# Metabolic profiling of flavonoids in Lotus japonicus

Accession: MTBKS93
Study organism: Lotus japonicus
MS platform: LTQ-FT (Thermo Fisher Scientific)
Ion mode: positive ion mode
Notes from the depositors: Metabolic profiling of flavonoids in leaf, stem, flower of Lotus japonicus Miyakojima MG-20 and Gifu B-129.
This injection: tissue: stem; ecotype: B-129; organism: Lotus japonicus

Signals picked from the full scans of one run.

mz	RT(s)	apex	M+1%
380.614	2244	3.8e4	29
793.164	2244	3.0e4	-
562.843	2244	2.7e4	-
379.039	2244	2.5e4	-
681.278	2244	2.4e4	43
252.092	2244	2.1e4	-
378.634	2244	2.0e4	-
240.412	2244	1.9e4	-
252.090	2244	1.8e4	-
380.610	2244	1.7e4	65
240.410	2244	1.4e4	-
1121.734	2244	1.1e4	-
224.186	2244	1.0e4	-
811.395	2244	7.4e3	-
559.871	2244	6.0e3	-
253.743	2244	5.9e3	-
1128.332	2244	4.4e3	-
1179.534	2247	3.8e4	86
240.413	2247	2.8e4	-
756.238	2247	2.6e4	-
382.029	2247	1.0e4	-
551.337	2247	6.9e3	-
294.598	2247	6.5e3	-
375.235	2247	5.6e3	-
203.094	2247	5.3e3	-
359.131	2249	2.3e4	-
853.195	2249	2.3e4	-
376.033	2249	2.2e4	-
589.180	2249	8.7e3	-
1123.534	2249	5.0e3	-
1203.341	2252	3.4e4	63
1267.596	2252	3.0e4	76
1241.289	2252	2.3e4	-
621.148	2252	1.7e4	-
721.272	2252	1.2e4	51
235.181	2254	3.8e4	-
303.050	2254	2.1e4	-
562.836	2254	1.4e4	-
689.280	2254	1.3e4	-
224.186	2254	1.0e4	-
374.902	2254	7.0e3	-
635.197	2256	1.6e4	-
503.059	2256	1.4e4	-
1101.758	2256	6.6e3	-
691.224	2259	2.2e4	50
670.234	2259	1.6e4	-
303.050	2261	2.7e4	-
377.042	2261	2.3e4	-
379.039	2261	2.1e4	-
830.272	2261	2.0e4	-
758.287	2261	2.0e4	46
327.108	2261	1.5e4	-
272.191	2261	1.1e4	-
821.406	2261	1.0e4	-
243.542	2261	9.2e3	-
675.190	2261	8.9e3	-
1073.377	2263	3.3e4	55
1327.356	2263	1.4e4	-
609.218	2263	1.1e4	-
466.094	2263	1.0e4	-
1042.462	2263	8.6e3	-
203.094	2263	5.8e3	-
375.231	2263	5.3e3	-
951.150	2265	3.8e4	36
983.340	2265	2.8e4	-
475.591	2265	2.7e4	40
904.211	2265	2.6e4	74
484.077	2265	2.5e4	43
465.114	2265	2.3e4	-
294.264	2265	2.2e4	-
233.053	2265	2.2e4	-
672.163	2265	1.8e4	56
280.427	2265	1.7e4	43
280.425	2265	1.4e4	30
431.633	2265	1.3e4	57
475.585	2265	9.7e3	-
293.055	2265	7.9e3	-
562.364	2265	7.4e3	-
465.080	2265	6.9e3	-
375.230	2265	6.7e3	-
317.059	2265	6.6e3	-
303.050	2268	3.7e4	-
280.429	2268	1.9e4	36
879.232	2268	1.4e4	-
421.136	2268	1.4e4	-
250.209	2268	1.1e4	-
431.625	2268	1.0e4	74
842.239	2268	8.6e3	-
210.320	2268	5.9e3	-
686.266	2270	2.4e4	-
863.234	2270	2.2e4	-
487.078	2270	2.0e4	-
1155.317	2270	8.9e3	-
802.373	2270	7.7e3	-
1231.554	2270	7.4e3	-
773.251	2272	3.7e4	41
790.277	2272	2.2e4	-
431.630	2272	1.4e4	41
210.321	2272	4.3e3	-
562.836	2275	1.1e4	-
1118.656	2275	6.2e3	-
732.329	2277	1.4e4	-
224.186	2277	9.0e3	-
570.331	2277	5.8e3	-
1297.607	2279	2.9e4	76
551.855	2279	1.9e4	-
689.279	2279	1.2e4	-
266.230	2279	1.1e4	-
1267.596	2279	8.2e3	-
224.735	2279	6.1e3	-
294.264	2282	2.4e4	-
665.282	2282	2.4e4	-
304.642	2282	1.8e4	42
405.208	2282	1.7e4	-
654.297	2282	1.3e4	-
561.864	2282	5.9e3	-
270.141	2282	4.7e3	-
827.443	2285	1.7e4	-
619.190	2285	1.3e4	-
207.159	2285	1.1e4	-
1105.545	2285	1.0e4	-
327.120	2285	9.4e3	-
659.180	2285	8.2e3	-
560.761	2285	6.7e3	-
1143.520	2287	3.4e4	60
1121.498	2287	2.1e4	72
560.770	2287	1.9e4	41
711.272	2287	1.2e4	-
309.602	2287	1.0e4	-
1290.446	2287	7.9e3	-
609.259	2287	6.9e3	-
378.031	2292	2.1e4	-
376.032	2292	2.0e4	-
811.397	2292	1.2e4	-
756.272	2296	2.1e4	-
853.278	2296	1.6e4	-
691.225	2296	1.5e4	-
624.193	2296	1.2e4	-
670.365	2296	1.1e4	-
405.709	2296	5.8e3	-
373.222	2300	2.4e4	-
249.203	2300	1.4e4	-
380.028	2300	7.6e3	-
818.413	2300	7.6e3	-
281.171	2300	6.5e3	-
1146.755	2304	2.4e4	74
242.119	2304	1.4e4	-
305.143	2304	8.8e3	-
1102.631	2304	5.5e3	-
375.225	2304	5.0e3	-
203.094	2304	4.3e3	-
379.039	2308	2.4e4	-
242.120	2308	1.8e4	-
1140.612	2308	7.3e3	-
559.369	2308	7.0e3	-
567.770	2311	2.3e4	59
820.859	2311	2.0e4	-
550.841	2311	1.6e4	71
378.520	2311	1.1e4	-
272.191	2311	1.0e4	-
1151.505	2311	9.0e3	-
375.234	2311	8.2e3	-
563.351	2311	5.1e3	-
797.469	2315	3.6e4	50
827.443	2315	3.0e4	-
607.768	2315	2.9e4	-
615.390	2315	2.4e4	-
1173.534	2315	1.6e4	93
405.458	2315	1.5e4	-
1123.741	2315	1.4e4	-
779.458	2315	1.4e4	-
666.285	2315	1.1e4	-
791.422	2315	1.1e4	-
378.516	2315	9.9e3	-
575.775	2315	7.5e3	-
656.251	2315	6.8e3	-
811.378	2315	4.3e3	-
846.267	2318	2.3e4	-
294.264	2318	2.0e4	-
1118.544	2318	9.4e3	-
367.231	2318	7.1e3	-
1142.660	2318	5.8e3	-
459.223	2322	2.4e4	-
770.251	2322	2.1e4	-
657.237	2322	2.0e4	-
260.113	2322	7.6e3	-
713.323	2322	6.5e3	-
570.314	2322	3.8e3	-
890.269	2325	1.7e4	-
812.421	2325	1.0e4	-
272.191	2325	7.4e3	-
1087.680	2325	5.5e3	-
270.138	2325	4.4e3	-
1137.698	2325	4.2e3	-
333.646	2327	3.3e4	66
222.435	2327	2.2e4	-
334.150	2327	1.9e4	-
540.613	2327	1.7e4	81
1275.569	2327	1.6e4	69
729.276	2327	1.5e4	-
